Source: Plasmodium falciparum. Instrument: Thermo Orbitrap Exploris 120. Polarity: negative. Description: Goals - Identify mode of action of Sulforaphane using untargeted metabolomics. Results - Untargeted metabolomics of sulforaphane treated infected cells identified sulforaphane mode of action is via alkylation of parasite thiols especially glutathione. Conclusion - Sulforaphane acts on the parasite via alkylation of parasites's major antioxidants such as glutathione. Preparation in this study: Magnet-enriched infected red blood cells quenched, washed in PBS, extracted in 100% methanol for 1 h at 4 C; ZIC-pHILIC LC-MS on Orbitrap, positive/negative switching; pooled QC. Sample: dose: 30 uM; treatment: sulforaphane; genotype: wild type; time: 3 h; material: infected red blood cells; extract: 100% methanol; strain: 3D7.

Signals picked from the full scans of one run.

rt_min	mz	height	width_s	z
9.71	377.141	1.6e5	53	-
9.71	337.104	1.2e5	14	-
9.71	391.285	1.0e5	66	1
9.71	361.130	7.4e4	14	-
9.73	575.312	5.6e5	58	-
9.73	105.019	1.4e5	17	-
9.73	589.328	1.2e5	48	-
9.73	531.255	9.8e4	52	-
9.73	563.282	9.4e4	17	-
9.73	398.130	8.8e4	16	-
9.73	646.107	8.6e4	13	-
9.74	593.323	2.5e5	53	1
9.74	855.545	2.2e5	22	-
9.74	81.059	1.5e5	49	-
9.74	164.035	1.5e5	57	-
9.74	342.076	1.0e5	13	-
9.76	143.916	1.6e5	11	-
9.76	259.963	9.9e4	14	-
9.76	115.059	7.6e4	14	-
9.76	302.136	7.1e4	15	-
9.77	368.157	1.1e5	13	-
9.77	472.089	7.4e4	15	-
9.79	576.316	1.7e5	58	-
9.79	856.549	1.2e5	20	-
9.79	983.720	1.0e5	37	-
9.79	931.591	8.6e4	16	-
9.79	117.929	7.8e4	23	-
9.79	388.128	7.1e4	20	-
9.80	236.078	4.2e5	16	1
9.80	499.100	3.5e5	12	1
9.80	547.317	3.1e5	57	-
9.80	511.111	1.4e5	13	-
9.80	540.126	9.3e4	14	-
9.82	705.423	3.2e5	17	1
9.82	533.253	9.3e4	53	1
9.82	801.480	6.7e4	41	-
9.84	320.092	1.9e5	16	-
9.84	209.060	8.0e4	16	-
9.84	282.084	7.6e4	16	-
9.84	283.256	7.1e4	62	-
9.84	185.075	6.9e4	19	-
9.85	444.246	1.3e5	14	-
9.85	697.380	1.1e5	16	1
9.85	275.068	1.0e5	17	-
9.87	122.976	2.0e5	69	-
9.88	745.514	1.4e5	48	-
9.88	464.174	1.1e5	16	-
9.88	321.049	7.7e4	13	-
9.90	316.115	7.9e4	13	-
9.93	129.019	1.9e5	31	-
9.94	111.020	2.0e5	17	-
9.94	288.055	1.4e5	15	-
9.97	571.270	1.5e5	9	-
9.97	172.958	1.2e5	50	-
9.97	567.270	1.1e5	7	-
9.99	364.118	7.0e5	15	-
9.99	405.096	1.1e5	11	-
10.00	232.094	2.5e5	21	-
10.00	845.373	8.9e4	13	-
10.00	93.020	8.2e4	5	-
10.00	385.110	6.7e4	15	-
10.02	421.681	1.6e5	15	2
10.02	594.202	1.1e5	11	-
10.05	844.370	1.9e5	15	-
10.05	136.033	1.2e5	17	-
10.06	487.252	4.4e5	15	1
10.06	365.122	1.0e5	14	-
10.06	813.534	7.2e4	14	-
10.08	632.173	1.5e5	115	1
10.08	329.124	1.3e5	49	-
10.09	587.366	5.1e5	15	1
10.09	633.406	7.6e4	8	-
10.09	413.136	7.3e4	12	-
10.12	391.154	6.3e5	11	1
10.12	202.048	2.7e5	12	-
10.12	288.120	1.4e5	14	-
10.12	245.114	1.2e5	12	-
10.12	263.071	1.2e5	14	-
10.12	616.373	8.5e4	16	-
10.12	93.020	7.8e4	16	-
10.12	163.040	6.8e4	14	-
10.14	664.118	2.9e5	11	1
10.14	167.021	2.7e5	11	-
10.14	164.039	2.4e5	11	-
10.14	383.122	1.5e5	7	-
10.14	858.570	1.3e5	12	1
10.14	229.083	1.2e5	27	-
10.14	361.007	6.9e4	13	-
10.16	631.393	6.1e5	13	1
10.16	617.356	2.7e5	35	-
10.16	857.561	1.3e5	13	-
10.17	347.084	8.4e4	10	-
10.19	795.433	5.0e5	4	1
10.19	278.981	3.0e5	4	-
10.19	647.242	1.9e5	5	-
10.19	587.231	1.8e5	6	-
10.19	567.270	1.5e5	6	-
10.19	485.159	1.3e5	6	-
10.20	244.167	2.8e5	12	1
10.20	516.231	1.1e5	15	1
10.22	290.088	5.9e5	14	1
10.22	303.083	5.5e5	20	1
10.22	245.078	5.2e5	12	1
10.22	459.257	3.9e5	12	1
10.22	228.099	3.9e5	12	-
10.22	275.088	3.3e5	14	1
10.22	630.274	2.5e5	12	1
10.22	318.076	2.0e5	11	-
10.22	359.119	1.8e5	9	-
10.22	470.152	1.6e5	8	-
10.22	698.399	1.1e5	11	1
10.22	889.506	6.8e4	13	-
10.23	73.568	5.4e5	4	-
10.23	663.338	2.8e5	15	1
10.23	115.004	2.7e5	22	-
10.23	843.176	2.7e5	8	1
10.23	358.209	1.6e5	14	-
10.23	306.048	1.1e5	36	-
10.23	865.159	1.0e5	7	-
10.23	367.105	9.8e4	9	-
10.25	228.051	5.0e5	14	1
10.25	273.073	1.8e5	13	-
10.25	582.296	8.8e4	9	-
10.25	230.067	7.0e4	13	-
10.26	211.001	4.0e5	13	-
10.26	471.263	9.9e4	12	1
10.26	568.280	9.7e4	10	-
10.26	424.033	9.5e4	13	-
10.26	391.065	6.9e4	8	-
10.28	684.085	5.0e5	26	-
10.28	873.190	4.4e5	25	1
10.28	767.646	2.5e5	20	1
10.28	760.079	2.2e5	25	1
10.28	275.054	2.0e5	12	-
10.28	140.986	1.2e5	82	-
10.28	842.166	8.1e4	11	-
10.28	693.120	8.0e4	9	-
10.28	888.270	8.0e4	19	-
10.28	362.120	7.6e4	12	-
10.28	637.152	7.2e4	6	-
10.28	526.119	7.2e4	10	-
10.28	557.143	6.7e4	12	-
10.29	457.248	1.6e5	13	-
10.29	653.140	7.3e4	11	-
10.29	798.393	7.1e4	11	-
10.29	368.038	6.8e4	13	-
10.31	835.634	1.0e5	12	-
10.32	969.186	1.4e5	28	-
10.34	1009.165	3.7e5	13	1
10.34	768.148	1.3e5	20	-
10.34	933.134	9.2e4	13	-
10.35	662.073	1.3e5	5	-
10.35	345.141	8.3e4	26	-
10.35	663.606	7.0e4	18	-
10.37	143.035	2.6e5	21	-
10.37	110.408	1.6e5	14	-
10.37	1001.354	1.1e5	20	-
10.37	1012.633	7.7e4	16	2
10.37	1006.149	7.1e4	15	-
10.38	601.077	9.3e4	12	-
10.40	110.463	1.2e5	13	-
10.40	408.011	9.8e4	16	-
10.40	357.141	7.3e4	100	-
10.40	93.020	7.1e4	8	-
10.41	1004.647	4.3e5	16	1
10.41	73.679	3.2e5	16	-
10.41	558.065	1.8e5	16	1
10.41	445.981	9.1e4	13	-
10.41	426.022	7.8e4	13	-
10.41	404.999	6.9e4	10	-
10.43	194.906	6.7e5	8	-
10.43	662.603	4.6e5	17	-
10.43	134.895	1.5e5	5	-
10.43	134.047	7.4e4	12	-
10.45	665.110	2.2e5	16	-
10.45	932.633	1.3e5	14	-
10.45	549.296	1.1e5	25	-
10.45	93.020	7.5e4	4	-
10.46	1005.148	3.4e5	16	-
10.46	685.088	1.4e5	26	-
10.46	1001.855	9.7e4	18	2
10.46	718.059	7.2e4	23	-
10.49	193.072	1.3e5	13	-
10.51	562.036	2.1e5	25	-
10.51	702.080	8.6e4	24	1
10.52	898.159	4.0e5	9	2
10.52	469.064	1.2e5	11	-
10.52	624.336	7.4e4	6	-
10.54	248.033	1.2e5	14	-
10.54	909.149	1.1e5	9	2
10.57	802.660	8.4e4	9	2
10.57	774.481	8.2e4	60	1
10.57	230.022	7.4e4	15	-
10.58	373.209	5.0e5	15	1
10.58	159.030	1.6e5	13	-
10.58	566.604	1.3e5	8	2
10.58	224.056	1.1e5	16	-
10.58	473.110	9.5e4	11	-
10.58	211.084	8.1e4	12	-
10.60	115.040	2.0e5	37	-
10.60	683.435	1.8e5	11	1
10.60	533.106	1.3e5	13	-
10.60	611.367	1.1e5	6	-
10.60	367.105	6.6e4	6	-
10.61	548.312	4.0e5	60	1
10.61	618.359	9.5e4	16	-
10.61	213.017	8.5e4	11	-
10.61	561.253	6.6e4	13	-
10.63	472.109	4.5e5	12	-
10.63	555.087	1.6e5	8	-
10.63	430.042	1.3e5	14	-
10.63	682.193	1.1e5	12	-
10.63	493.087	9.6e4	10	-
10.63	943.218	8.7e4	8	-
10.63	330.077	7.9e4	26	-
10.63	228.064	7.0e4	15	-
10.64	490.306	1.8e5	16	-
10.64	400.032	1.0e5	13	-
10.64	728.209	7.0e4	7	-
10.66	383.100	1.4e5	8	-
10.66	350.103	1.1e5	13	-
10.66	197.022	6.9e4	11	-
10.67	423.030	3.5e5	17	-
10.67	171.006	3.2e5	11	-
10.67	741.497	2.0e5	17	-
10.67	256.095	1.1e5	11	-
10.67	648.391	9.6e4	24	-
10.67	91.030	8.8e4	25	-
10.67	122.025	8.7e4	17	-
10.69	318.096	4.6e5	12	1
10.69	369.121	2.2e5	8	-
10.69	685.069	1.5e5	8	-
10.69	262.039	1.2e5	15	-
10.69	245.089	9.9e4	15	-
10.69	778.190	9.8e4	15	-
10.69	211.001	9.0e4	15	-
10.70	175.061	1.1e5	25	-
10.70	96.977	8.1e4	79	-
10.72	280.997	5.2e5	4	-
10.72	795.433	3.6e5	4	-
10.72	134.895	2.4e5	5	-
10.72	117.929	2.2e5	6	-
10.72	647.243	2.0e5	5	-
10.72	143.916	1.3e5	5	-
10.72	263.994	1.0e5	14	-
10.72	653.184	9.5e4	6	-
10.72	172.958	9.4e4	14	-
10.72	471.146	7.6e4	9	-
10.73	257.078	1.2e5	13	-
10.73	363.023	1.1e5	9	-
10.73	438.174	8.6e4	8	-
10.75	647.388	3.1e5	16	-
10.75	475.255	2.7e5	12	1
10.75	563.179	1.2e5	10	-
10.75	362.120	1.2e5	14	-
10.75	448.230	9.7e4	27	-
10.75	844.181	8.1e4	10	-
10.75	617.376	7.2e4	26	-
10.76	121.029	3.6e5	90	-
10.76	76.970	2.6e5	110	-
10.76	392.159	1.4e5	10	-
10.76	265.148	1.1e5	26	-
10.76	279.049	9.3e4	10	-
10.76	970.168	7.8e4	8	-
10.78	217.048	6.5e5	13	1
10.78	384.119	5.5e5	10	-
10.78	218.067	4.0e5	11	-
10.78	244.067	3.3e5	15	-
10.78	203.053	3.0e5	9	-
10.78	377.130	2.4e5	9	-
10.78	105.936	1.5e5	106	-
10.78	329.062	1.2e5	15	-
10.78	285.045	1.1e5	14	-
10.78	399.095	1.1e5	14	-
10.78	559.237	1.0e5	6	-
10.78	354.109	1.0e5	13	-
10.78	539.146	9.9e4	12	-
10.78	363.151	8.1e4	9	-
10.78	346.114	7.0e4	9	-
10.79	517.164	3.3e5	14	-
10.79	289.068	2.1e5	15	-
10.79	419.204	7.2e4	13	-
10.79	171.077	6.8e4	16	-
10.81	302.099	4.2e5	13	-
10.81	487.295	3.5e5	13	1
10.81	510.125	1.0e5	10	-
10.81	389.270	8.4e4	29	-
10.81	419.086	7.5e4	7	-
10.81	347.119	7.2e4	10	-
10.82	355.105	3.7e5	12	1
10.82	163.061	2.3e5	23	-
10.82	166.023	1.7e5	21	-
10.82	510.138	1.7e5	11	-
10.82	195.046	1.3e5	13	-
10.82	350.040	1.0e5	13	-
10.82	578.121	9.2e4	10	-
10.82	431.134	7.5e4	7	-
10.82	181.077	7.5e4	12	-
10.82	502.135	7.1e4	10	-
10.84	170.997	2.4e5	49	-
10.84	251.051	1.0e5	12	-
10.84	139.007	9.7e4	18	-
10.84	651.117	9.0e4	8	-
10.84	433.150	8.8e4	11	-
10.84	231.044	7.1e4	12	-
10.86	321.087	3.4e5	16	1
10.86	556.139	1.9e5	11	1
10.86	657.126	1.2e5	11	1
10.86	274.104	8.7e4	15	-
10.86	195.033	7.1e4	20	-
10.86	306.055	6.9e4	5	-
10.87	272.089	7.6e5	15	-
10.87	584.268	3.7e5	13	-
10.87	496.241	1.9e5	15	-
10.87	428.215	1.6e5	13	1
10.87	306.095	1.2e5	13	-
10.87	245.043	9.1e4	13	-
10.87	201.040	7.9e4	27	-
10.87	233.067	7.0e4	17	-
10.87	599.287	7.0e4	12	-
10.89	306.065	5.0e5	9	-
10.89	306.086	4.2e5	16	-
10.89	304.061	4.2e5	14	-
10.89	288.066	2.5e5	16	-
10.89	942.228	1.7e5	9	1
10.89	259.057	1.6e5	12	-
10.89	984.581	1.4e5	14	1
10.89	404.053	1.3e5	13	-
10.89	251.071	1.3e5	15	-
10.89	758.413	1.3e5	14	1
10.89	612.299	1.2e5	10	1
10.89	399.131	1.1e5	15	-
10.89	496.142	7.2e4	12	-
10.90	307.075	6.2e5	16	-
10.90	920.245	2.8e5	9	1
10.90	824.249	2.2e5	11	1
10.90	344.032	1.0e5	15	-
10.90	703.407	8.5e4	15	-
10.92	305.045	6.7e5	13	1
10.92	152.535	5.1e5	12	2
10.92	598.284	2.7e5	11	-
10.92	429.142	2.4e5	16	-
10.92	338.066	1.8e5	12	-
10.92	518.159	1.6e5	9	-
10.92	254.078	9.6e4	19	-
10.92	273.092	9.6e4	16	-
10.92	107.934	8.8e4	26	-
10.92	403.060	8.5e4	10	-
10.92	482.166	7.8e4	9	-
10.92	261.062	7.6e4	8	-
10.93	569.265	6.7e5	4	1
10.93	211.076	2.7e5	14	-
10.93	402.199	2.5e5	11	-
10.93	611.145	2.3e5	6	-
10.93	593.163	2.1e5	13	-
10.93	354.061	1.9e5	6	-
10.93	325.991	1.7e5	5	-
10.93	558.155	1.3e5	10	-
10.93	585.271	9.6e4	12	-
10.93	262.086	7.0e4	13	-
10.95	96.970	5.9e5	4	-
10.95	306.058	1.5e5	11	-
10.95	568.157	1.4e5	8	-
10.95	95.980	1.3e5	44	-
10.95	306.098	9.3e4	12	-
10.95	249.027	8.1e4	11	-
10.95	170.046	7.2e4	16	-
10.96	243.062	4.6e5	11	-
10.96	248.078	3.4e5	9	1
10.96	262.070	1.2e5	9	-
10.96	713.410	1.1e5	10	-
10.96	187.072	8.5e4	14	-
10.96	344.023	7.7e4	15	-
10.96	348.104	7.4e4	9	-
10.98	796.227	7.1e5	6	1
10.98	511.125	2.3e5	7	-
10.98	818.211	1.2e5	7	-
10.98	246.053	8.2e4	4	-
10.98	229.108	7.4e4	17	-
10.99	118.051	5.4e5	3	-
10.99	979.293	2.0e5	6	1
10.99	663.412	7.2e4	7	-
11.01	672.209	2.7e5	7	1
11.01	698.399	1.4e5	5	-
11.01	694.192	1.2e5	6	-
11.01	423.152	1.0e5	11	-
11.01	443.121	7.7e4	11	-
11.01	328.125	7.6e4	8	-
11.02	123.902	4.6e5	21	-
11.02	855.275	2.8e5	6	1
11.02	598.382	1.9e5	6	1
11.02	125.900	1.8e5	13	-
11.02	300.130	1.1e5	6	-
11.02	125.899	8.9e4	10	-
11.02	461.113	7.2e4	7	-
11.02	803.279	6.6e4	6	-
11.04	74.025	1.9e5	19	-
11.04	313.117	1.2e5	7	-
11.04	246.068	1.1e5	6	-
11.04	449.107	1.0e5	6	-
